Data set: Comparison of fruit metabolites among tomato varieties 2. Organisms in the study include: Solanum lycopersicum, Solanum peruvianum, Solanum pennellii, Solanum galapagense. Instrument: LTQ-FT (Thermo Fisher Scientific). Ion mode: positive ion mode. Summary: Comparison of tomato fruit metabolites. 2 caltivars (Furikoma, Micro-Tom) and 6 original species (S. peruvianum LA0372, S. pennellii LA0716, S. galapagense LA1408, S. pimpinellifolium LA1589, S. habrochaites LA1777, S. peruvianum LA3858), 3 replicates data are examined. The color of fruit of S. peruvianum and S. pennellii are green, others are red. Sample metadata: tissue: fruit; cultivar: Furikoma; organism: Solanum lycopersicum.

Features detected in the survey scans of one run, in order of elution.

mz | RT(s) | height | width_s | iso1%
464.177 | 1122 | 1.1e5 | 7 | 21
235.181 | 1124 | 3.5e5 | 29 | -
376.038 | 1130 | 3.8e5 | 31 | -
695.370 | 1140 | 1.2e5 | 7 | 28
743.204 | 1142 | 5.3e6 | 9 | 30
743.188 | 1142 | 7.0e5 | 9 | 30
417.177 | 1147 | 6.3e4 | 6 | -
716.835 | 1149 | 3.5e5 | 8 | 68
976.514 | 1149 | 2.9e5 | 8 | 49
1432.667 | 1149 | 9.5e4 | 6 | -
235.181 | 1153 | 3.5e5 | 14 | 13
304.249 | 1153 | 8.1e4 | 6 | -
142.098 | 1157 | 6.3e4 | 18 | -
376.039 | 1159 | 3.8e5 | 39 | -
235.181 | 1159 | 3.6e5 | 31 | 14
812.446 | 1159 | 1.8e5 | 8 | -
634.801 | 1159 | 1.7e5 | 6 | -
644.814 | 1161 | 5.7e5 | 8 | 63
832.475 | 1161 | 3.4e5 | 8 | 37
304.249 | 1161 | 7.5e4 | 6 | -
653.328 | 1161 | 7.2e4 | 8 | -
378.036 | 1163 | 3.9e5 | 35 | -
650.817 | 1163 | 1.1e5 | 6 | 50
394.097 | 1169 | 6.3e4 | 18 | -
1270.623 | 1171 | 4.8e6 | 11 | 78
814.466 | 1171 | 2.4e6 | 9 | 44
457.158 | 1171 | 2.6e5 | 7 | 18
635.797 | 1171 | 2.5e5 | 11 | 66
554.784 | 1171 | 2.4e5 | 7 | 47
652.410 | 1171 | 2.3e5 | 7 | 34
644.325 | 1171 | 1.7e5 | 7 | 55
142.098 | 1171 | 1.4e5 | 11 | -
1273.631 | 1171 | 1.3e5 | 11 | -
832.364 | 1171 | 1.1e5 | 7 | -
436.858 | 1171 | 8.3e4 | 7 | -
1108.575 | 1171 | 7.8e4 | 9 | 30
295.104 | 1171 | 7.5e4 | 8 | -
976.521 | 1171 | 7.4e4 | 9 | -
1271.192 | 1171 | 7.0e4 | 7 | -
569.791 | 1171 | 6.2e4 | 9 | 85
635.811 | 1173 | 2.5e6 | 9 | 63
847.419 | 1173 | 6.6e5 | 8 | 145
1270.556 | 1173 | 4.1e5 | 8 | 86
1271.972 | 1173 | 1.0e5 | 10 | -
814.430 | 1173 | 9.1e4 | 10 | -
610.293 | 1173 | 7.9e4 | 11 | -
376.041 | 1175 | 2.6e5 | 9 | -
142.098 | 1177 | 6.1e4 | 6 | -
456.188 | 1184 | 1.1e5 | 8 | 23
142.098 | 1186 | 7.0e4 | 10 | -
534.785 | 1188 | 8.0e5 | 8 | 65
612.413 | 1188 | 5.2e5 | 8 | 27
543.298 | 1188 | 4.2e5 | 8 | 51
727.212 | 1188 | 3.4e5 | 8 | 25
1068.566 | 1188 | 2.4e5 | 8 | 55
534.776 | 1188 | 1.6e5 | 8 | -
594.403 | 1188 | 1.4e5 | 11 | 31
380.034 | 1188 | 8.8e4 | 8 | 19
612.400 | 1188 | 7.1e4 | 8 | -
473.203 | 1191 | 3.9e5 | 9 | 19
490.230 | 1191 | 1.2e5 | 9 | -
525.780 | 1195 | 8.1e4 | 11 | -
554.782 | 1197 | 1.2e6 | 8 | 57
652.408 | 1197 | 8.2e5 | 8 | 39
1108.564 | 1197 | 5.5e5 | 8 | 61
599.200 | 1197 | 4.4e5 | 8 | 23
563.296 | 1197 | 1.9e5 | 8 | -
554.772 | 1197 | 1.6e5 | 8 | -
457.157 | 1197 | 1.4e5 | 19 | 14
533.776 | 1201 | 7.5e5 | 8 | 46
610.397 | 1201 | 4.9e5 | 8 | -
542.291 | 1201 | 2.4e5 | 8 | -
1066.551 | 1201 | 1.2e5 | 8 | -
142.098 | 1201 | 6.7e4 | 14 | -
235.181 | 1205 | 3.1e5 | 7 | -
611.161 | 1206 | 3.2e6 | 7 | 26
611.150 | 1206 | 4.6e5 | 7 | 25
1221.329 | 1206 | 6.5e4 | 7 | -
525.779 | 1208 | 2.9e5 | 7 | 49
1050.555 | 1208 | 2.4e5 | 7 | 51
594.402 | 1208 | 1.8e5 | 7 | 34
142.098 | 1208 | 6.3e4 | 7 | -
235.181 | 1212 | 3.4e5 | 37 | -
533.260 | 1212 | 2.0e5 | 7 | 22
347.170 | 1216 | 8.4e4 | 9 | 19
235.181 | 1221 | 3.1e5 | 10 | -
378.036 | 1223 | 3.5e5 | 8 | -
473.196 | 1223 | 7.3e4 | 12 | 27
473.202 | 1225 | 5.7e5 | 10 | 20
235.180 | 1225 | 3.4e5 | 25 | -
142.098 | 1227 | 6.3e4 | 51 | -
517.781 | 1235 | 9.4e4 | 8 | -
578.406 | 1235 | 8.6e4 | 8 | -
554.781 | 1240 | 5.5e5 | 7 | 55
1108.558 | 1240 | 4.0e5 | 7 | 54
652.407 | 1240 | 4.0e5 | 7 | 39
841.352 | 1240 | 1.5e5 | 11 | -
563.295 | 1240 | 1.3e5 | 7 | 44
554.772 | 1240 | 9.0e4 | 7 | -
457.156 | 1240 | 8.2e4 | 7 | -
